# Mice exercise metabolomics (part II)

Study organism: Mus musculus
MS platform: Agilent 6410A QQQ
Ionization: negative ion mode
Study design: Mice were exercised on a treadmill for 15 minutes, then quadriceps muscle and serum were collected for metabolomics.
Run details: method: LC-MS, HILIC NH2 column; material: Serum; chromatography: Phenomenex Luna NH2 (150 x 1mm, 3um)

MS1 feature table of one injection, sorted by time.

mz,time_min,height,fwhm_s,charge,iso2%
227.199,11.12,1.1e3,29,-,-
256.234,11.12,1.1e3,15,-,-
218.057,11.12,1.0e3,11,-,-
293.088,11.12,9.9e2,13,-,-
957.094,11.12,9.6e2,11,-,-
575.108,11.12,8.9e2,13,-,-
137.036,11.14,1.5e3,18,-,-
840.195,11.14,1.4e3,9,-,-
240.037,11.14,1.2e3,8,-,-
372.094,11.14,9.3e2,13,-,-
897.149,11.15,1.8e3,15,-,-
163.099,11.15,1.7e3,16,-,-
164.083,11.15,1.5e3,20,-,-
179.057,11.15,1.3e3,26,-,-
651.060,11.15,1.0e3,20,-,-
605.086,11.15,9.9e2,12,-,-
208.074,11.15,9.6e2,44,-,-
607.076,11.15,9.2e2,11,-,-
490.164,11.15,8.5e2,15,-,-
547.124,11.17,1.9e3,15,-,-
176.046,11.17,1.6e3,79,-,-
345.010,11.17,1.5e3,22,-,-
135.030,11.17,8.2e2,9,-,-
344.016,11.19,1.3e3,22,-,-
384.981,11.19,1.1e3,22,-,-
301.030,11.19,8.2e2,7,-,-
422.958,11.20,8.6e2,14,-,-
131.083,11.22,1.2e3,42,-,-
456.932,11.22,1.2e3,31,-,-
112.052,11.22,9.7e2,7,-,-
450.095,11.22,9.1e2,15,-,-
451.091,11.24,3.0e3,36,-,-
402.969,11.24,1.5e3,25,-,-
400.972,11.27,3.4e3,27,-,-
458.929,11.27,2.0e3,27,-,-
181.009,11.27,1.2e3,17,-,-
193.059,11.27,1.0e3,8,-,-
261.063,11.27,9.7e2,10,-,-
173.105,11.32,3.9e3,56,-,-
452.092,11.32,8.3e2,34,-,-
469.104,11.35,2.2e3,9,-,-
193.055,11.35,1.2e3,65,-,-
325.023,11.37,8.5e2,14,-,-
345.005,11.39,8.3e2,10,-,-
297.074,11.40,1.2e3,15,-,-
142.022,11.40,9.8e2,7,-,-
469.101,11.44,2.4e3,27,-,-
171.139,11.44,1.2e3,50,-,-
256.237,11.44,1.0e3,46,-,-
188.938,11.44,9.0e2,24,-,-
268.801,11.44,8.6e2,51,-,-
468.104,11.45,9.1e2,23,-,-
129.093,11.49,7.8e2,32,-,-
94.926,11.52,1.7e3,50,-,-
150.887,11.52,1.5e3,49,-,-
142.022,11.55,9.3e2,23,-,-
256.851,11.55,9.1e2,26,-,-
230.986,11.55,9.1e2,32,-,-
258.849,11.55,9.0e2,29,-,-
345.213,11.57,8.9e2,20,-,-
725.512,11.57,8.8e2,18,1,-
130.993,11.57,8.4e2,57,-,-
227.103,11.60,8.8e2,8,-,-
188.941,11.60,8.7e2,11,-,-
152.884,11.64,1.4e3,55,-,-
198.893,11.64,1.3e3,17,-,-
208.070,11.64,1.0e3,20,-,-
227.203,11.64,8.1e2,6,-,-
705.991,11.67,9.9e2,34,-,-
136.893,11.69,1.3e3,56,-,-
1025.296,11.70,9.2e2,10,1,65
285.098,11.74,1.5e3,69,-,-
248.046,11.79,1.4e3,22,-,-
181.001,11.79,9.0e2,5,-,-
283.265,11.80,2.7e3,119,-,-
723.496,11.82,1.6e3,17,1,-
325.023,11.84,1.5e3,13,-,-
719.465,11.85,3.2e3,12,1,-
134.896,11.87,2.9e3,147,-,-
149.045,11.87,2.6e3,10,-,-
191.067,11.87,9.2e2,14,-,-
721.478,11.89,1.2e3,14,1,-
195.050,11.90,3.1e3,12,-,-
585.327,11.92,2.1e3,12,1,-
398.128,11.92,1.2e3,11,-,-
601.323,11.94,1.7e3,16,-,-
880.021,11.94,1.0e3,12,-,-
806.988,11.94,9.0e2,47,-,-
171.139,11.97,1.4e3,59,-,-
288.067,11.97,9.2e2,34,-,-
165.041,12.02,1.5e3,17,-,-
166.019,12.02,1.1e3,14,-,-
683.474,12.04,2.5e3,13,1,-
699.492,12.04,1.6e3,22,1,-
344.023,12.04,9.5e2,12,-,-
232.996,12.04,7.9e2,4,-,-
248.044,12.05,1.4e3,8,-,-
230.986,12.05,8.0e2,20,-,-
743.460,12.07,1.4e3,18,1,-
115.078,12.12,1.1e3,80,-,-
193.056,12.12,9.6e2,37,-,-
250.982,12.12,8.5e2,20,-,-
695.471,12.14,2.2e3,12,1,-
124.010,12.15,1.3e3,10,-,-
674.485,12.17,2.2e3,14,1,14
227.201,12.17,1.0e3,43,-,-
195.812,12.19,3.2e3,61,-,-
173.106,12.19,1.0e3,36,-,-
256.239,12.19,9.5e2,8,-,-
288.913,12.20,1.7e3,7,-,-
209.935,12.20,8.8e2,43,-,-
172.836,12.20,8.2e2,12,-,-
274.053,12.22,1.7e3,53,-,-
331.106,12.24,1.0e3,20,-,-
208.071,12.25,8.0e2,18,-,-
274.056,12.27,1.9e3,7,-,-
276.053,12.27,8.4e2,13,-,-
308.101,12.29,2.2e3,8,-,-
143.111,12.30,9.1e2,9,-,-
327.017,12.32,1.2e3,25,-,-
331.104,12.32,1.1e3,11,-,-
116.966,12.34,9.6e2,47,-,-
647.465,12.35,3.5e3,16,1,14
487.280,12.35,9.3e2,8,-,-
285.101,12.39,1.4e3,8,-,-
645.448,12.39,1.1e3,12,1,-
209.932,12.39,9.4e2,7,-,-
341.030,12.39,8.1e2,35,-,-
711.468,12.40,1.8e3,12,1,-
328.063,12.40,1.2e3,10,-,-
253.011,12.40,9.7e2,7,-,-
401.172,12.40,9.4e2,4,-,-
326.063,12.42,3.1e3,8,-,-
325.020,12.42,2.7e3,34,-,-
233.925,12.42,1.2e3,36,-,-
176.047,12.45,1.1e3,66,-,-
339.035,12.49,1.6e3,32,-,-
172.832,12.49,9.9e2,25,-,-
250.042,12.49,9.7e2,15,-,-
256.240,12.50,9.9e2,7,-,-
152.938,12.50,8.0e2,27,-,-
261.058,12.52,2.4e3,110,-,-
337.080,12.52,1.6e3,12,-,-
199.806,12.54,2.3e3,144,-,-
641.426,12.54,2.2e3,14,1,26
256.237,12.54,1.1e3,85,-,-
341.034,12.57,1.1e3,43,-,-
316.067,12.59,8.9e2,20,-,-
697.457,12.59,8.2e2,15,1,-
327.019,12.60,1.6e3,46,-,-
170.833,12.60,1.2e3,54,-,-
174.957,12.60,1.2e3,6,-,-
193.054,12.60,8.4e2,13,-,-
193.056,12.62,8.5e2,12,-,-
274.053,12.64,2.5e3,59,-,-
345.089,12.64,1.8e3,36,-,-
627.410,12.64,9.0e2,16,1,-
324.094,12.65,3.5e3,10,-,-
121.030,12.65,8.4e2,16,-,-
195.044,12.67,1.0e3,11,-,-
288.069,12.67,8.8e2,29,-,-
263.055,12.69,1.1e3,108,-,-
276.050,12.69,9.8e2,28,-,-
329.094,12.69,9.3e2,16,-,-
287.051,12.70,8.2e2,12,-,-
347.090,12.72,8.6e2,60,-,-
136.892,12.75,1.2e3,34,-,-
613.394,12.75,9.2e2,12,1,-
268.901,12.75,8.0e2,38,-,-
172.834,12.77,1.0e3,8,-,-
160.843,12.79,2.6e3,142,-,-
235.182,12.79,8.9e2,43,-,-
388.133,12.80,8.7e2,52,-,-
345.091,12.82,1.7e3,30,-,-
233.924,12.82,1.1e3,18,-,-
193.052,12.82,1.1e3,11,-,-
257.820,12.82,7.9e2,36,-,-
958.988,12.84,1.1e3,8,-,-
276.051,12.84,1.0e3,16,-,-
234.923,12.87,1.8e3,40,-,-
250.982,12.87,1.2e3,36,-,-
171.139,12.87,1.0e3,58,-,-
137.037,12.89,3.5e3,10,-,-
330.080,12.90,1.2e3,43,-,-
325.022,12.92,2.4e3,11,-,-
248.045,12.94,1.9e3,76,-,-
209.936,12.94,1.1e3,53,-,-
258.922,12.95,1.3e3,22,-,-
170.834,12.95,1.0e3,30,-,-
329.092,12.95,8.9e2,31,-,-
357.104,12.97,3.6e3,9,-,-
331.105,12.97,1.3e3,45,-,-
388.134,12.97,8.4e2,17,-,-
967.002,12.99,2.3e3,199,-,-
151.031,12.99,8.4e2,6,-,-
233.927,13.00,1.3e3,12,-,-
276.054,13.00,9.3e2,12,-,-
172.833,13.02,1.2e3,30,-,-
154.947,13.04,2.3e3,146,-,-
325.019,13.05,2.5e3,25,-,-
